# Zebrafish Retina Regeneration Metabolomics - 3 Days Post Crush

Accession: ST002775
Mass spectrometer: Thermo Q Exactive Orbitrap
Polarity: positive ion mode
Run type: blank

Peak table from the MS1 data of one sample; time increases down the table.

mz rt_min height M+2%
122.111 2.28 5.6e4 -
299.258 2.28 3.6e4 -
227.164 2.28 3.5e4 -
176.126 2.28 3.2e4 -
116.098 2.28 2.6e4 -
269.247 2.30 3.5e4 -
371.315 2.30 3.4e4 -
318.264 2.30 3.3e4 -
150.091 2.30 3.2e4 -
141.164 2.30 3.1e4 -
289.293 2.30 2.9e4 -
81.045 2.30 2.7e4 -
115.123 2.31 2.9e4 -
206.121 2.33 4.3e4 -
371.162 2.35 4.4e4 -
614.483 2.35 3.7e4 -
512.415 2.35 3.7e4 -
214.188 2.35 3.6e4 -
130.123 2.35 3.6e4 -
195.110 2.35 3.5e4 -
537.165 2.35 3.4e4 -
345.181 2.35 3.1e4 -
157.170 2.35 3.0e4 -
169.086 2.37 4.3e4 -
205.159 2.37 4.1e4 -
178.123 2.37 3.0e4 -
217.159 2.37 3.0e4 -
642.342 2.38 4.1e4 -
468.389 2.38 4.0e4 -
330.264 2.38 3.3e4 -
176.103 2.40 3.4e4 -
133.960 2.40 3.2e4 -
122.088 2.42 4.9e4 -
236.172 2.42 3.7e4 -
240.131 2.42 3.6e4 -
393.290 2.42 3.0e4 -
426.324 2.44 5.7e4 -
97.065 2.44 3.9e4 -
253.216 2.44 3.8e4 -
173.059 2.44 2.9e4 -
251.164 2.45 4.2e4 -
244.191 2.45 3.6e4 -
96.922 2.45 3.4e4 -
222.185 2.45 3.3e4 -
182.154 2.47 4.3e4 -
328.011 2.47 3.7e4 -
142.086 2.47 3.7e4 -
254.211 2.47 3.4e4 -
298.082 2.47 3.3e4 -
239.200 2.49 4.3e4 -
366.041 2.49 3.2e4 -
441.329 2.51 5.1e4 -
614.483 2.51 3.2e4 -
204.123 2.51 3.0e4 -
177.127 2.51 2.9e4 -
448.337 2.52 4.6e4 -
217.113 2.52 4.2e4 -
109.065 2.52 3.6e4 -
550.217 2.52 3.3e4 -
116.053 2.52 3.3e4 -
125.084 2.52 3.0e4 -
269.247 2.54 3.1e4 -
187.133 2.54 3.1e4 -
165.127 2.56 3.1e4 -
170.154 2.56 3.1e4 -
217.102 2.58 4.5e4 -
610.184 2.58 4.1e4 -
327.078 2.58 3.3e4 -
81.018 2.58 3.1e4 -
206.914 2.59 3.4e4 -
211.133 2.59 2.6e4 -
330.008 2.61 3.7e4 -
179.143 2.61 2.9e4 -
663.453 2.63 4.4e4 -
113.964 2.63 3.9e4 -
251.200 2.63 3.6e4 -
212.164 2.63 3.4e4 -
284.331 2.65 3.3e4 -
200.164 2.66 3.7e4 -
122.087 2.68 6.2e4 -
126.111 2.68 4.5e4 -
253.216 2.70 3.6e4 -
183.174 2.70 3.2e4 -
264.253 2.70 3.2e4 -
169.986 2.70 3.0e4 -
139.050 2.71 5.4e4 -
243.287 2.71 3.4e4 -
393.290 2.71 3.2e4 -
144.102 2.73 4.0e4 -
328.011 2.73 3.7e4 -
383.444 2.73 3.7e4 -
103.131 2.73 3.2e4 -
217.101 2.75 4.1e4 -
172.097 2.77 4.3e4 -
106.065 2.77 3.5e4 -
272.185 2.78 3.9e4 -
217.112 2.78 3.8e4 -
236.172 2.78 3.7e4 -
244.227 2.78 3.4e4 -
215.125 2.78 3.3e4 -
357.147 2.78 3.2e4 -
149.096 2.78 3.2e4 -
87.056 2.78 3.2e4 -
284.331 2.80 4.9e4 -
173.059 2.80 3.5e4 -
200.201 2.82 5.1e4 -
137.096 2.82 4.2e4 -
327.078 2.82 3.7e4 -
240.232 2.82 2.8e4 -
388.254 2.84 4.3e4 -
239.200 2.84 3.9e4 -
302.269 2.84 3.9e4 -
145.979 2.84 3.6e4 -
199.133 2.84 3.4e4 -
137.060 2.84 3.0e4 -
192.175 2.85 5.6e4 -
130.123 2.85 4.4e4 -
262.165 2.85 3.8e4 -
214.253 2.85 3.8e4 -
304.066 2.85 3.7e4 -
191.128 2.85 3.7e4 -
286.310 2.85 3.5e4 -
165.127 2.85 3.3e4 -
177.127 2.87 4.6e4 -
154.123 2.87 4.5e4 -
188.007 2.87 4.5e4 -
238.216 2.87 4.0e4 -
256.300 2.89 6.0e4 -
177.112 2.91 4.2e4 -
99.044 2.91 3.4e4 -
135.104 2.91 3.3e4 -
131.156 2.92 4.9e4 -
244.933 2.94 5.8e4 -
129.055 2.96 4.1e4 -
328.011 2.96 3.9e4 -
406.329 2.96 3.9e4 -
133.960 2.98 4.5e4 -
323.080 2.98 4.3e4 -
213.148 2.98 4.2e4 -
196.169 2.98 4.0e4 -
205.159 2.98 4.0e4 -
231.159 2.98 3.7e4 -
147.076 2.98 3.0e4 -
194.190 2.99 6.0e4 -
180.175 2.99 5.2e4 -
252.188 2.99 4.6e4 -
172.106 2.99 3.7e4 -
179.143 3.01 3.9e4 -
144.102 3.01 3.6e4 -
95.086 3.03 5.1e4 -
77.039 3.03 3.7e4 -
380.337 3.05 4.2e4 -
186.222 3.05 3.7e4 -
158.118 3.05 3.5e4 -
244.263 3.06 5.1e4 -
302.269 3.06 4.3e4 -
106.065 3.06 4.0e4 -
154.159 3.06 3.5e4 -
157.170 3.08 5.9e4 -
322.285 3.10 6.3e4 -
97.065 3.10 5.4e4 -
222.157 3.10 5.2e4 -
274.274 3.10 5.0e4 -
115.112 3.10 4.8e4 -
251.164 3.10 4.1e4 -
109.076 3.10 3.8e4 -
99.092 3.10 3.6e4 -
240.884 3.10 3.4e4 -
117.111 3.12 6.2e4 -
242.211 3.12 6.2e4 -
109.065 3.12 4.1e4 -
215.164 3.12 4.0e4 -
156.102 3.12 3.5e4 -
239.200 3.12 3.1e4 -
87.081 3.13 5.1e4 -
174.084 3.13 4.9e4 -
224.063 3.15 4.8e4 -
196.126 3.15 4.2e4 -
127.075 3.17 6.2e4 -
204.138 3.17 6.1e4 -
123.044 3.17 4.2e4 -
137.096 3.19 4.7e4 -
219.114 3.19 4.3e4 -
116.032 3.19 3.1e4 -
126.111 3.20 5.5e4 -
143.959 3.20 5.2e4 -
85.065 3.20 4.6e4 -
316.248 3.20 3.4e4 -
183.080 3.22 5.3e4 -
110.060 3.22 4.0e4 -
135.104 3.22 3.6e4 -
299.079 3.24 5.2e4 -
120.081 3.24 4.2e4 -
309.203 3.24 3.5e4 -
253.216 3.24 3.5e4 -
82.066 3.26 6.2e4 -
131.070 3.26 4.6e4 -
151.075 3.26 3.9e4 -
177.127 3.26 3.2e4 -
254.183 3.26 3.0e4 -
115.089 3.27 4.3e4 -
178.123 3.27 3.6e4 -
140.962 3.29 5.7e4 -
236.172 3.29 4.3e4 -
304.066 3.29 3.2e4 -
85.078 3.31 3.8e4 -
208.170 3.31 3.7e4 -
211.206 3.31 3.4e4 -
215.016 3.33 5.3e4 -
125.071 3.33 3.5e4 -
74.069 3.34 4.3e4 -
126.103 3.34 4.0e4 -
268.104 3.34 3.8e4 -
99.056 3.34 2.9e4 -
299.061 3.36 5.8e4 -
229.216 3.36 4.1e4 -
244.933 3.36 3.5e4 -
298.082 3.38 5.7e4 -
137.060 3.38 3.9e4 -
198.087 3.38 3.0e4 -
157.142 3.40 5.6e4 -
226.191 3.40 4.6e4 -
406.329 3.40 3.1e4 -
302.269 3.40 3.1e4 -
172.133 3.41 3.2e4 -
144.102 3.41 2.8e4 -
183.174 3.43 3.8e4 -
246.922 3.43 3.7e4 -
399.250 3.43 3.4e4 -
225.196 3.43 3.2e4 -
124.039 3.43 3.2e4 -
235.205 3.45 6.3e4 -
187.133 3.45 3.7e4 -
109.076 3.45 3.6e4 -
138.066 3.45 3.4e4 -
131.070 3.45 3.1e4 -
293.196 3.45 3.0e4 -
97.102 3.47 5.1e4 -
242.222 3.48 4.2e4 -
165.127 3.48 3.2e4 -
251.200 3.48 2.5e4 -
99.044 3.50 3.9e4 -
143.118 3.50 3.0e4 -
149.132 3.50 3.0e4 -
190.159 3.50 2.8e4 -
330.008 3.52 3.2e4 -
81.045 3.52 2.9e4 -
133.076 3.53 3.3e4 -
204.123 3.53 3.2e4 -
334.303 3.55 3.7e4 -
388.022 3.55 3.3e4 -
343.295 3.57 6.1e4 -
99.056 3.57 3.9e4 -
177.127 3.57 3.1e4 -
219.114 3.59 4.1e4 -
200.184 3.59 3.6e4 -
197.128 3.59 3.3e4 -
251.164 3.59 2.9e4 -
129.988 3.59 2.7e4 -
102.055 3.59 2.6e4 -
141.164 3.59 2.5e4 -
204.113 3.60 4.4e4 -
269.174 3.60 3.6e4 -
88.040 3.60 3.4e4 -
371.315 3.60 2.6e4 -
217.101 3.62 4.3e4 -
213.149 3.62 3.3e4 -
256.300 3.64 2.9e4 -
211.206 3.64 2.8e4 -
254.183 3.67 3.2e4 -
103.062 3.67 2.7e4 -
302.269 3.67 2.6e4 -
126.102 3.69 4.5e4 -
236.172 3.71 3.5e4 -
178.123 3.71 2.9e4 -
193.107 3.71 2.8e4 -
110.060 3.73 4.5e4 -
174.992 3.73 3.3e4 -
336.326 3.73 3.2e4 -
156.102 3.73 3.0e4 -
252.188 3.74 3.2e4 -
399.250 3.74 3.2e4 -
127.087 3.74 2.9e4 -
226.180 3.74 2.7e4 -
138.066 3.74 2.5e4 -
196.126 3.74 2.2e4 -
258.933 3.76 4.3e4 -
149.096 3.76 3.0e4 -
147.076 3.78 4.5e4 -
115.089 3.78 4.2e4 -
137.060 3.78 3.4e4 -
206.121 3.78 2.4e4 -
328.011 3.80 3.8e4 -
393.291 3.80 3.1e4 -
204.138 3.80 3.0e4 -
526.431 3.80 2.5e4 -
264.855 3.81 4.9e4 -
126.103 3.81 4.5e4 -
199.133 3.83 2.5e4 -
162.058 3.85 3.9e4 -
172.133 3.85 3.0e4 -
141.164 3.85 2.9e4 -
240.131 3.85 2.6e4 -
165.127 3.85 2.5e4 -
165.925 3.87 5.6e4 -
115.087 3.87 5.0e4 -
126.101 3.87 4.4e4 -
124.938 3.90 4.4e4 -
81.045 3.90 2.7e4 -
251.164 3.92 2.6e4 -
212.100 3.92 2.5e4 -
117.114 3.94 3.7e4 -
197.128 3.94 3.5e4 -
177.112 3.94 3.3e4 -
306.272 3.94 3.1e4 -
131.070 3.94 3.0e4 -
112.051 3.95 3.7e4 -
277.910 3.95 3.6e4 -
136.074 3.95 2.7e4 -
202.180 3.97 3.2e4 -
344.228 3.97 2.8e4 -
258.818 3.97 2.3e4 -
172.083 3.99 3.6e4 -
271.227 3.99 3.0e4 -
193.107 3.99 2.8e4 -
126.103 4.01 4.1e4 -
283.840 4.01 3.5e4 -
550.217 4.01 2.9e4 -
144.113 4.02 5.3e4 -
81.045 4.02 2.7e4 -
206.139 4.04 3.1e4 -
192.138 4.04 3.0e4 -
162.112 4.04 2.7e4 -
152.082 4.04 2.6e4 -
156.063 4.04 2.4e4 -
262.907 4.06 4.3e4 -
201.123 4.06 2.7e4 -
285.298 4.08 2.3e4 -
122.060 4.09 3.7e4 -
177.127 4.11 2.7e4 -
148.097 4.13 4.2e4 -
126.055 4.13 4.1e4 -
306.300 4.13 2.4e4 -
138.066 4.15 3.9e4 -
114.055 4.15 3.5e4 -
186.149 4.15 3.0e4 -
293.196 4.15 2.9e4 -
108.045 4.15 2.3e4 -
157.134 4.18 2.4e4 -
190.013 4.20 4.9e4 -
206.121 4.20 3.0e4 -
151.075 4.20 2.6e4 -
307.044 4.22 3.1e4 -
482.405 4.22 3.1e4 -
144.102 4.22 2.5e4 -
139.048 4.22 2.4e4 -
113.071 4.23 3.6e4 -
255.063 4.27 4.0e4 -
183.174 4.27 2.3e4 -
240.131 4.27 2.2e4 -
181.899 4.29 2.8e4 -
140.082 4.30 5.2e4 -
99.044 4.30 2.6e4 -
156.063 4.30 2.5e4 -
178.881 4.30 2.3e4 -
196.878 4.32 3.4e4 -
128.057 4.32 3.4e4 -
116.053 4.32 2.6e4 -
114.894 4.34 3.5e4 -
249.915 4.34 3.5e4 -
75.056 4.34 3.2e4 -
249.144 4.34 2.9e4 -
294.877 4.36 3.1e4 -
399.250 4.36 2.5e4 -
139.915 4.37 5.3e4 -
145.134 4.37 2.8e4 -
204.123 4.41 4.0e4 -
205.159 4.41 3.3e4 -
136.073 4.41 2.7e4 -
610.184 4.41 2.4e4 -
107.050 4.41 2.1e4 -
70.066 4.42 2.6e4 -
112.051 4.44 2.5e4 -
218.936 4.46 3.3e4 -
253.216 4.46 2.6e4 -
198.185 4.46 2.2e4 -
238.862 4.48 5.4e4 -
265.131 4.48 3.2e4 -
217.113 4.48 3.1e4 -
151.075 4.48 2.3e4 -
137.107 4.49 6.1e4 -
187.119 4.49 5.1e4 -
162.112 4.49 2.9e4 -
227.164 4.49 2.7e4 -
201.123 4.49 2.5e4 -
223.884 4.51 4.5e4 -
222.029 4.51 3.2e4 -
177.112 4.51 2.7e4 -
144.102 4.51 2.7e4 -
284.099 4.51 2.5e4 -
